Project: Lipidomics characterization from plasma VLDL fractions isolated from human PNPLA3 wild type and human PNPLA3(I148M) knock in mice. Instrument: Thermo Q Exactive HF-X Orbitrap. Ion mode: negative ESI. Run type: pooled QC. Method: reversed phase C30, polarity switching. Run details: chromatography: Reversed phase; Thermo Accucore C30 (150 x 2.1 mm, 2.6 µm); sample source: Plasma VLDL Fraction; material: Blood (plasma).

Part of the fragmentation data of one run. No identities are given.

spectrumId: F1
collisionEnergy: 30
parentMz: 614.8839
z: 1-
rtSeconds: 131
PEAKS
210.220[100]
210.233[33]
291.908[11]
357.349[10]
492.549[10]
174.114[10]
570.606[9]
132.095[8]

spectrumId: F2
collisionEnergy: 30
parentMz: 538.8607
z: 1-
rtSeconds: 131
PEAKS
214.435[100]
302.605[22]
72.561[21]
223.146[20]
56.105[20]
118.981[18]
87.428[18]
83.901[17]
104.192[17]

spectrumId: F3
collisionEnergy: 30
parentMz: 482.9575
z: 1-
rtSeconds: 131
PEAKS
147.017[100]
54.953[97]
300.269[90]
50.972[85]

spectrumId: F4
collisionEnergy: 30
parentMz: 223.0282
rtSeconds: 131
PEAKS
223.028[100]
176.949[3]
83.083[3]
149.155[3]
103.994[3]
105.122[2]

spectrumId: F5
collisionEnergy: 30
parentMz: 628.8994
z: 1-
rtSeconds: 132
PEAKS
210.186[100]
210.174[52]
210.090[32]
210.068[16]
210.203[15]
115.920[11]
301.921[11]
446.960[10]
210.115[10]
210.132[9]
78.078[9]
296.153[9]
69.929[8]
55.896[8]

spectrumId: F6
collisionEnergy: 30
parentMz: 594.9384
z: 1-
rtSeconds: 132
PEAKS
125.961[100]
562.688[81]
78.999[79]
503.999[75]
415.003[72]
95.056[68]

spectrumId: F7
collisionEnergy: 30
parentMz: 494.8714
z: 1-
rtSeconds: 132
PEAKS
68.021[100]
381.403[100]
70.019[93]
213.194[92]
64.905[91]
284.981[87]
289.798[86]

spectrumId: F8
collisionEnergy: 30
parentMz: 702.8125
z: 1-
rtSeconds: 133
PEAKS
100.933[100]
115.920[85]
162.103[81]
693.478[77]
129.016[68]
657.549[67]
331.739[66]
547.606[64]
96.103[64]
79.034[63]
444.722[62]
234.012[62]
601.335[62]
404.388[60]
315.230[57]
70.043[57]
152.863[56]
184.912[55]
180.898[54]

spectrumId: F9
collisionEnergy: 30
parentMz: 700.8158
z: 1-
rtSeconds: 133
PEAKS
115.919[100]
158.975[54]
100.932[45]
162.103[41]
63.928[40]
193.040[40]
438.042[38]
180.152[38]
148.019[37]
79.030[36]
400.840[35]
351.986[34]
152.985[33]
250.252[33]
140.069[32]
57.050[31]
101.113[31]

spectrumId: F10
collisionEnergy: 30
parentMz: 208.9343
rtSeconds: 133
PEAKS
112.985[100]
180.966[68]
133.558[62]
108.677[55]
54.659[55]
51.122[55]
54.661[50]

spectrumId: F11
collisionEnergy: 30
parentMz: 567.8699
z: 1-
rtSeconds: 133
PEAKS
61.987[100]
334.301[28]
552.024[27]
214.936[27]
518.829[26]
145.136[25]
81.940[25]
51.970[24]
365.421[24]
180.117[23]
62.973[23]

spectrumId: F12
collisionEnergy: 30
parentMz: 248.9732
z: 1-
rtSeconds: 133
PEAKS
248.973[100]
213.259[1]
213.247[1]
112.984[1]

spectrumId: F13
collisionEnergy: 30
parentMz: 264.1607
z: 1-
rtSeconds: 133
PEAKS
264.161[100]
128.009[15]
105.074[5]
226.200[5]

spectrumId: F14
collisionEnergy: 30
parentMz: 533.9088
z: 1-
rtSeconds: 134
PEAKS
61.987[100]
488.362[41]
207.145[35]
162.122[35]
297.881[35]
279.727[32]

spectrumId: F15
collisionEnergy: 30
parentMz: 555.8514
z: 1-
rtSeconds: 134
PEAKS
61.987[100]
381.172[32]
454.274[31]
474.164[27]
93.894[26]
349.867[26]
78.999[26]
71.048[23]

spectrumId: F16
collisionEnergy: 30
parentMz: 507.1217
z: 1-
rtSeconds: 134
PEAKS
101.868[100]
101.108[97]
217.230[94]
349.801[90]
370.962[89]
90.106[87]
72.896[84]
163.816[84]

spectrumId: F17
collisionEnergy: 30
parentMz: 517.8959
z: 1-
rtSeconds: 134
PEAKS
61.987[100]
181.018[49]
62.954[45]
110.918[45]
409.047[44]
207.787[43]
65.060[43]

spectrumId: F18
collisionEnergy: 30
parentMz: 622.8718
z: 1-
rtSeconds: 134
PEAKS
115.920[100]
100.933[83]
565.852[67]
481.499[56]
160.026[56]
212.022[54]
267.912[52]
153.802[52]
197.923[50]
67.092[50]
176.088[50]

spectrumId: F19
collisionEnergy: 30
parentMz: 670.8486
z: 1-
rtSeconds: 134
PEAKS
600.796[100]
100.932[99]
461.656[98]
406.413[97]
134.847[97]
423.419[94]
523.830[91]
145.061[90]
84.873[84]
247.780[84]
158.975[83]
347.140[79]
121.114[75]
61.994[71]

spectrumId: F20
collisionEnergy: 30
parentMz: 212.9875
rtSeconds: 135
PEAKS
128.009[100]
112.985[41]
168.989[36]
118.923[16]
180.907[11]
176.949[7]
68.995[6]
56.958[5]
61.981[4]
201.170[4]
187.038[4]
92.102[4]

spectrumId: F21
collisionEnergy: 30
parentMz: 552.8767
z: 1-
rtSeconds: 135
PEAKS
324.094[100]
142.831[98]
218.850[97]
531.287[86]
257.225[84]
62.938[84]
415.082[82]
304.852[82]
304.738[80]
58.037[80]
162.131[79]

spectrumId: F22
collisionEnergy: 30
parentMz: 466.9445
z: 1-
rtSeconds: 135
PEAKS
320.799[100]
231.139[94]
64.932[90]
305.178[81]
70.066[77]
50.032[74]

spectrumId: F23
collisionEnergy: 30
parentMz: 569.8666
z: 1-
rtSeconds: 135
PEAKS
61.987[100]
111.100[24]
214.757[23]
162.132[22]
168.045[22]
503.174[20]
270.829[20]
85.010[19]
338.768[18]
266.858[18]

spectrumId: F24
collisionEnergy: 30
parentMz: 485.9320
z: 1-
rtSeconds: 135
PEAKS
61.987[100]
127.092[32]
455.067[31]
393.861[30]
212.223[29]
66.880[29]
393.176[28]

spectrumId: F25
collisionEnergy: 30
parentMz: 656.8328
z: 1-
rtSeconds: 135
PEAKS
115.920[100]
494.033[98]
585.883[88]
408.361[87]
117.923[82]
100.933[79]
333.061[77]
222.164[71]

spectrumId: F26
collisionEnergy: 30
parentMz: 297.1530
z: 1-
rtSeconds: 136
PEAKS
297.153[100]
212.966[14]
228.133[3]
53.069[3]
162.131[3]
133.912[2]
238.820[2]
122.104[2]

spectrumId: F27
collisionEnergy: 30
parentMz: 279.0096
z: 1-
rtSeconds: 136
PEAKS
128.009[100]
232.924[20]
178.847[8]
162.110[7]
85.034[7]

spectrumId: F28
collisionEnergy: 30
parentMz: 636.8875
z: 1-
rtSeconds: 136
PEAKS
158.975[100]
162.082[87]
324.075[81]
100.932[75]
600.896[71]
496.699[69]
297.358[62]
125.934[61]
448.379[60]

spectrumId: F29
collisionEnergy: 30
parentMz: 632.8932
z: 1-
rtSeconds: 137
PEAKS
210.088[100]
210.101[44]
115.920[34]
210.108[16]
100.933[15]
158.975[14]
614.996[10]
350.352[9]
273.873[9]
202.941[8]
130.017[8]
166.906[8]

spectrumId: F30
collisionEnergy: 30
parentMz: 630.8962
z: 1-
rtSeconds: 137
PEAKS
158.975[100]
115.919[98]
520.153[80]
80.070[80]
162.128[77]
597.854[75]
404.370[75]
421.246[73]
60.007[73]
123.972[71]
111.003[61]

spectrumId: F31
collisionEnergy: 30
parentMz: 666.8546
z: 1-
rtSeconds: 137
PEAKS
115.920[100]
100.932[98]
158.975[78]
434.064[30]
157.026[30]
269.910[29]
250.103[29]

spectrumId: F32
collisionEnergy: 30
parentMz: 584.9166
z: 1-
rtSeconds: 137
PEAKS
210.215[100]
210.227[69]
115.920[27]
158.974[20]
100.932[14]

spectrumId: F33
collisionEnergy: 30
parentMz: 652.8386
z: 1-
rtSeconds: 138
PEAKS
115.920[100]
100.932[75]
158.975[53]
350.968[30]
146.909[28]
53.932[25]

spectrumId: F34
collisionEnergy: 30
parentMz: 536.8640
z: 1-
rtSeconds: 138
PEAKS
278.294[100]
80.003[99]
437.177[92]
116.123[91]

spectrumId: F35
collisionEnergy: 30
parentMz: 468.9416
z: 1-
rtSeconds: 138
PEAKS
346.384[100]
125.142[92]
433.897[88]
55.087[84]
162.064[82]
141.134[81]

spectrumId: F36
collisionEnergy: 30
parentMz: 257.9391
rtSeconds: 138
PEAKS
257.939[100]
139.902[5]
128.009[5]
170.221[5]
132.859[5]

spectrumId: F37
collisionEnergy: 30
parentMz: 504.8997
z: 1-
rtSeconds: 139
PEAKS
162.064[100]
264.854[95]
472.413[82]
126.996[81]
152.948[76]

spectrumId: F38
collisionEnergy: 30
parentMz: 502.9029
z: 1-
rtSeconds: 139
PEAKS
168.878[100]
83.103[96]
55.007[95]
323.024[94]
283.243[91]
166.210[90]
68.961[88]
162.056[83]

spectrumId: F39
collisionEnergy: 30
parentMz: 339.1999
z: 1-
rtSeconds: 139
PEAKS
339.200[100]
158.086[3]
61.992[3]
72.001[3]

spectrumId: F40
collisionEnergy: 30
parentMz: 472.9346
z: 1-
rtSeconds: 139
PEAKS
380.794[100]
312.094[91]
147.025[89]
58.911[86]
150.915[81]
148.140[78]

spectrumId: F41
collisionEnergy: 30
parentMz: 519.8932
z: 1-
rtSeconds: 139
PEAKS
61.987[100]
367.216[15]
95.133[14]
412.169[14]
252.973[13]
388.449[13]
242.167[12]

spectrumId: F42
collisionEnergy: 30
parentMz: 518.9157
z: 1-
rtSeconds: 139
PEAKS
244.733[100]
462.079[92]
301.910[87]
77.069[86]
62.960[76]

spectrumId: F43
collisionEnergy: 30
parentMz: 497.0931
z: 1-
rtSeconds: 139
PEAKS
461.076[100]
380.797[99]
64.066[92]
305.241[82]

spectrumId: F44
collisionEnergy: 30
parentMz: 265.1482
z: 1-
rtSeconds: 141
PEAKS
265.148[100]
96.959[13]
213.220[10]
155.098[9]
143.026[9]
253.935[9]
100.954[8]
166.149[8]
56.912[8]

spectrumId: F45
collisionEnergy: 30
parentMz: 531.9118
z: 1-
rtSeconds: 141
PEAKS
61.987[100]
320.040[76]
379.951[76]
302.319[75]

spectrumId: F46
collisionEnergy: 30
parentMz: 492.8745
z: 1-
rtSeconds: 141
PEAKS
223.960[100]
162.000[99]
284.082[95]
64.065[91]
189.893[89]
112.001[88]
199.044[83]
258.166[80]
450.157[76]
387.476[76]
100.046[75]

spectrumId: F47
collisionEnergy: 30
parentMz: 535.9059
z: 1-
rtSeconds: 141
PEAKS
210.122[100]
210.135[97]
61.987[48]
524.119[15]
210.115[14]
205.820[13]
292.742[13]
380.904[13]
84.921[12]
341.875[12]
120.841[12]
60.889[11]
69.003[11]
177.951[11]

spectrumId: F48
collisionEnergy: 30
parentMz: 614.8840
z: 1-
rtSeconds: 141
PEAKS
210.229[100]
115.920[12]
162.004[9]
264.761[8]
460.857[7]
183.951[6]
115.984[6]
252.120[6]
253.968[6]
292.244[6]
393.897[6]

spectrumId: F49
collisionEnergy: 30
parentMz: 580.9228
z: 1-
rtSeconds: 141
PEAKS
210.198[100]
200.082[7]
449.870[7]
290.026[7]
471.537[7]
247.724[6]
223.941[6]
189.855[6]

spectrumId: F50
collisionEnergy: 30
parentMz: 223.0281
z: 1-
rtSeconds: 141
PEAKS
223.028[100]
160.041[2]
63.914[1]
109.917[1]
73.028[1]
126.155[1]
162.893[1]

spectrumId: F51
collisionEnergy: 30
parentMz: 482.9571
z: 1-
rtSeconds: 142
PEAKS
210.394[100]
210.381[36]
302.604[30]
209.143[11]
63.028[10]
280.427[10]
97.194[9]
87.902[9]
85.564[9]
50.442[8]
70.440[8]
